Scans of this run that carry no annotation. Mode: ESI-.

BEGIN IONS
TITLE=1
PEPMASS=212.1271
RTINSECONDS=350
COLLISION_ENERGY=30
212.123 11
156.011 23
148.112 100
146.096 50
141.000 31
136.042 22
134.026 5
92.049 29
END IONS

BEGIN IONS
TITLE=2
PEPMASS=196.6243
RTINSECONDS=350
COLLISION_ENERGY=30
178.923 44
176.928 84
154.946 100
93.535 36
70.138 41
END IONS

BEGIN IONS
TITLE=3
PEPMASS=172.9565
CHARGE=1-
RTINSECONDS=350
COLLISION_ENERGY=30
172.956 20
154.946 100
76.968 2
END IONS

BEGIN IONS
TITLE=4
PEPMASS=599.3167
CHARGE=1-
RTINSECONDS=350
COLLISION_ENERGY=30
563.339 24
493.261 100
177.840 11
138.939 11
128.016 12
END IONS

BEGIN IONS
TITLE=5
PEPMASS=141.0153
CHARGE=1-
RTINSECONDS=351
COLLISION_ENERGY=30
122.055 69
103.348 77
81.200 100
END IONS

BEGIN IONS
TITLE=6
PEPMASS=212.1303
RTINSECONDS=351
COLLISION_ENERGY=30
156.011 24
148.112 100
146.096 48
141.000 35
136.042 25
92.049 30
END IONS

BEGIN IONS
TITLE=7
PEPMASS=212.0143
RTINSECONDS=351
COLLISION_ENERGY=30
156.011 23
148.112 100
146.096 48
141.000 34
136.042 27
92.049 29
END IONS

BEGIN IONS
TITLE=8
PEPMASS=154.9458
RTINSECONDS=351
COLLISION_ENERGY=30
154.946 100
144.137 1
72.991 3
END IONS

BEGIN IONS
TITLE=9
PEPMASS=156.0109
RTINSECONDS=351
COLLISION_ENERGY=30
156.011 100
92.049 53
79.979 4
78.972 2
END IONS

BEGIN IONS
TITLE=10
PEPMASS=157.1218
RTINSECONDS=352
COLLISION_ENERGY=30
157.122 100
113.925 65
113.096 3
98.938 12
93.052 3
75.007 5
END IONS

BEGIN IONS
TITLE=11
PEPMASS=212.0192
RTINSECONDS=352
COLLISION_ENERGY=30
156.011 24
148.112 100
146.096 46
141.000 36
136.042 21
134.026 6
92.049 33
END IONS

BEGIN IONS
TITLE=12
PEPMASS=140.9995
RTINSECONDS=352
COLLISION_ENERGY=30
95.193 100
86.252 87
END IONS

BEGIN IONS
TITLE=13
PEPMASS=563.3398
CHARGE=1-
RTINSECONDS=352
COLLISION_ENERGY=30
563.342 5
493.262 100
END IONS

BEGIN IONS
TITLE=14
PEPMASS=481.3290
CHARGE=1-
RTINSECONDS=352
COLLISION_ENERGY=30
466.730 61
201.440 100
71.606 46
END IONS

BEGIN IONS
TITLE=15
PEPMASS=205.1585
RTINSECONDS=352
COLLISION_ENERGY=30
205.159 100
203.039 2
93.928 2
END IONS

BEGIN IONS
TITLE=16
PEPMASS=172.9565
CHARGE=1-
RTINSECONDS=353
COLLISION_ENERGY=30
172.956 21
154.946 100
76.968 2
END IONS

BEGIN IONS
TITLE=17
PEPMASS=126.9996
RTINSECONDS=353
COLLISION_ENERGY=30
100.230 93
98.278 82
95.375 89
70.719 100
END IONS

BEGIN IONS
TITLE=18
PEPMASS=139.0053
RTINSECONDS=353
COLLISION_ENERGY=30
139.005 28
133.406 5
96.958 100
96.329 5
82.365 5
END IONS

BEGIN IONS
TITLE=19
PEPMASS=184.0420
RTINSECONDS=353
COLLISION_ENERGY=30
184.042 100
182.027 3
166.032 12
84.101 2
78.984 3
76.969 5
END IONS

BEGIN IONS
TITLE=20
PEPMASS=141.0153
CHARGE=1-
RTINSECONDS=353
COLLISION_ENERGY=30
122.039 100
99.599 89
96.983 93
73.917 85
END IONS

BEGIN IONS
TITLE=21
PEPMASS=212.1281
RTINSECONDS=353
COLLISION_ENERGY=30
156.011 23
148.112 100
146.096 53
141.000 33
136.042 23
134.026 6
92.049 35
END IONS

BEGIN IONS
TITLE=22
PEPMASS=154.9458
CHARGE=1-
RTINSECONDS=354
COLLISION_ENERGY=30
154.946 100
72.991 4
END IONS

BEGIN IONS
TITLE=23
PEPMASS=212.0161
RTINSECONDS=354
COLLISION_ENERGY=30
212.013 8
156.011 20
148.112 100
146.096 45
141.000 33
136.042 21
134.026 6
92.049 32
END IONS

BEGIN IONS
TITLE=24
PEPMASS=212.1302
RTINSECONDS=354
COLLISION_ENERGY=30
156.011 24
148.112 100
146.096 49
141.000 34
136.042 22
134.027 5
92.049 33
END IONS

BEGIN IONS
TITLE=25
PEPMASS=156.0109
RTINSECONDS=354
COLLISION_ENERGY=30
156.011 100
92.049 47
79.980 1
78.972 2
END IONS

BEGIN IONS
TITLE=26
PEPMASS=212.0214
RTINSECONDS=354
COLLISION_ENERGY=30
156.011 25
148.112 100
146.096 51
141.000 30
136.042 19
134.027 7
92.049 28
END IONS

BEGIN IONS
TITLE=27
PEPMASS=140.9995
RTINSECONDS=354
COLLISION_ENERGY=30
129.028 93
99.903 100
85.146 80
END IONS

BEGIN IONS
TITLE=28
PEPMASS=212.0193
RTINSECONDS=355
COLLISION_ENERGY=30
156.011 20
148.112 100
146.096 45
141.000 32
136.042 22
92.049 31
END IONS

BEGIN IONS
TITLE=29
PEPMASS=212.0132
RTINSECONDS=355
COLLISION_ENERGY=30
156.011 25
148.112 100
146.096 49
141.000 33
136.042 23
134.027 6
92.049 32
END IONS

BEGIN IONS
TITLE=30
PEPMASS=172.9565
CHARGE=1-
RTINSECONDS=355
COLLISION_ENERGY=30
172.956 21
154.946 100
76.968 2
END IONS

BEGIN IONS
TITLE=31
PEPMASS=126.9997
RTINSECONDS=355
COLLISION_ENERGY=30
89.950 100
72.741 87
END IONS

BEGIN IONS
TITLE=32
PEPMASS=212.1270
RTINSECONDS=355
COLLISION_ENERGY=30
212.123 11
156.011 20
148.112 100
146.096 41
141.000 34
136.042 26
134.026 6
92.049 28
END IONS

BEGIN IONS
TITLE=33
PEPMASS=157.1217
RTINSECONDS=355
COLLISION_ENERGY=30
157.122 100
113.925 76
113.095 5
98.938 17
96.975 4
93.052 6
75.007 5
END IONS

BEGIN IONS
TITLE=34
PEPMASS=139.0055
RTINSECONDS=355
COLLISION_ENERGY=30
139.006 27
112.549 6
96.958 100
96.857 5
END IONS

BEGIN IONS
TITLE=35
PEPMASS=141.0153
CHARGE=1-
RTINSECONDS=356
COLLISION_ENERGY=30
78.061 100
77.265 97
END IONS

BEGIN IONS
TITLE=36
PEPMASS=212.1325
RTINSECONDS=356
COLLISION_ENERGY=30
197.073 8
156.011 21
148.112 100
146.096 48
141.000 37
136.042 24
134.027 5
92.049 34
END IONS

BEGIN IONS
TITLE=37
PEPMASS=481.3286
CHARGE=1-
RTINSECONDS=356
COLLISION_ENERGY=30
429.438 81
391.232 100
225.994 73
203.033 82
165.075 70
72.984 58
END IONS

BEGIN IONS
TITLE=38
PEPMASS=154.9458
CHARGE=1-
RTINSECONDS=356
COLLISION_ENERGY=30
154.946 100
106.445 1
72.991 4
END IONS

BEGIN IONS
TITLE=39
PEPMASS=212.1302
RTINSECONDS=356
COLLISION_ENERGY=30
156.011 23
148.111 100
146.096 47
141.000 34
136.042 24
92.049 28
END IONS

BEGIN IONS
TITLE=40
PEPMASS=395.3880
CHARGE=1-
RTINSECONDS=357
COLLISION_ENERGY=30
395.388 100
395.234 1
END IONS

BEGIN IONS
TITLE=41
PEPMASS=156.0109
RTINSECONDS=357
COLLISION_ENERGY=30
156.011 100
147.941 1
92.049 42
79.979 2
78.972 1
END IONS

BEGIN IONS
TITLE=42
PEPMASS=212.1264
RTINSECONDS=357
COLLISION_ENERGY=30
212.123 12
156.011 20
148.112 100
146.096 46
141.000 33
136.042 24
92.049 31
END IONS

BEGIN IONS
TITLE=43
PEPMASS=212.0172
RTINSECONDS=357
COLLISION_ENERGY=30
156.011 25
148.112 100
146.096 44
141.000 38
136.042 21
92.049 30
END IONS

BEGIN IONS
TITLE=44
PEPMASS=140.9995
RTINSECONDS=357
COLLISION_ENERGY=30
106.438 100
71.995 100
END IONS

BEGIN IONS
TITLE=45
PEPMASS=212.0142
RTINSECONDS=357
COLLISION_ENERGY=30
156.011 21
148.112 100
146.096 48
141.000 37
136.042 23
134.026 6
92.049 35
END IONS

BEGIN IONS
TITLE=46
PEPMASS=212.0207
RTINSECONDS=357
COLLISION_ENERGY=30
156.011 23
148.112 100
146.096 47
141.000 37
136.042 24
92.049 33
END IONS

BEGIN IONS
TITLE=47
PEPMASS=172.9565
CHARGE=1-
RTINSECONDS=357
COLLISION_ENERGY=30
172.956 21
154.946 100
END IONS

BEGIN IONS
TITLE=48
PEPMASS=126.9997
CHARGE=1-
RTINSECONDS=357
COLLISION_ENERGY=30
78.765 100
73.103 86
END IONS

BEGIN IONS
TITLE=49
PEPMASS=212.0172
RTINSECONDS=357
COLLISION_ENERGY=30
156.011 21
148.112 100
146.096 48
141.000 33
136.042 26
134.027 5
92.049 36
END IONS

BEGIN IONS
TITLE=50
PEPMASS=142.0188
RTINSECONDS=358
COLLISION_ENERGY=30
120.483 94
97.053 88
90.804 100
89.831 90
79.678 85
END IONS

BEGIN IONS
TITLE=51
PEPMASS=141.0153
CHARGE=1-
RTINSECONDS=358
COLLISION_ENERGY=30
118.780 93
84.858 92
76.430 100
END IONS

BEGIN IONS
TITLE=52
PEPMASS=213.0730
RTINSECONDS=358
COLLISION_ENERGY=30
213.077 100
157.015 1
156.011 1
149.115 10
148.112 1
147.099 5
142.003 2
141.000 1
137.047 1
136.042 1
93.052 2
92.049 2
END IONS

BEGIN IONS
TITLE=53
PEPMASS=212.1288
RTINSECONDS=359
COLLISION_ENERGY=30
156.011 22
148.112 100
146.096 52
141.000 36
136.042 27
134.027 5
92.049 34
END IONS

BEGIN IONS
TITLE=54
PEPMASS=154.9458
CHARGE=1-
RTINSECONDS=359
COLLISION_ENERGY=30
154.946 100
83.911 1
72.992 4
END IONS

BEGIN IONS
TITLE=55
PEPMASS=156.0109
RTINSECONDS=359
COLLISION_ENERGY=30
156.011 100
92.049 49
79.979 2
78.972 2
END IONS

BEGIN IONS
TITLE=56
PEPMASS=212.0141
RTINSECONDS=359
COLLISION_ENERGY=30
156.011 23
148.112 100
146.096 50
141.000 36
136.042 24
134.027 5
92.049 30
END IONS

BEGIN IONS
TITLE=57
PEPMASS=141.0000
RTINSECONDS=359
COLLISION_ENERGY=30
128.055 96
123.960 100
115.101 82
102.944 69
100.076 76
99.108 68
93.976 81
93.878 73
86.902 82
86.018 67
82.091 80
75.955 91
72.918 81
END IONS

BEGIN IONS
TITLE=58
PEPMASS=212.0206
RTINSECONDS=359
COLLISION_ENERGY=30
156.011 19
148.112 100
146.096 50
141.000 36
136.042 23
92.049 30
END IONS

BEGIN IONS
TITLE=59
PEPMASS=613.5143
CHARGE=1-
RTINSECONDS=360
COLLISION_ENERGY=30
553.529 100
481.294 29
304.217 51
156.507 28
83.683 24
73.587 25
END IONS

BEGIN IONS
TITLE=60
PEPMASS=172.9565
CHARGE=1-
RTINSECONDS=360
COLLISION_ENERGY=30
172.956 21
154.946 100
END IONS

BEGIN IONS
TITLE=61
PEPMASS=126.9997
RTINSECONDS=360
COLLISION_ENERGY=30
111.927 77
110.491 87
96.548 81
94.471 80
71.111 100
END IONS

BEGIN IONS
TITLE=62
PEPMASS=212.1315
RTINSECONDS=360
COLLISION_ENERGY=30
156.011 22
148.112 100
146.096 45
141.000 36
136.042 23
134.027 6
92.049 32
END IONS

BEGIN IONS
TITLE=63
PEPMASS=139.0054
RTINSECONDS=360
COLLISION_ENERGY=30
139.006 29
96.959 100
79.782 4
END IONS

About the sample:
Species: Homo sapiens
Instrument: Thermo Q Exactive Plus Orbitrap
Preparation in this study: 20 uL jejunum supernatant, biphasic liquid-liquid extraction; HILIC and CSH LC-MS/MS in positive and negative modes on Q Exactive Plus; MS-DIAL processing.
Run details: method: CSH, negative mode; material: jejunum lumen supernatant; time: time point 17; factor: Time point 17
Data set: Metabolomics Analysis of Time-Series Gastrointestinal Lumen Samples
